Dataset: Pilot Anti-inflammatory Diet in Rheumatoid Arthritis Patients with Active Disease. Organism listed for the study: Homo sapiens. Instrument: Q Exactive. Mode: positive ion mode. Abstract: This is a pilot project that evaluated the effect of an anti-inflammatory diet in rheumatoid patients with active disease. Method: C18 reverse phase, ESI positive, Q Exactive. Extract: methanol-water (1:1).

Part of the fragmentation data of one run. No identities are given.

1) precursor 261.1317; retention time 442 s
* ion at 51.0362, 6
* ion at 149.0241, 11
* ion at 225.0401, 8
* ion at 261.1315, 100
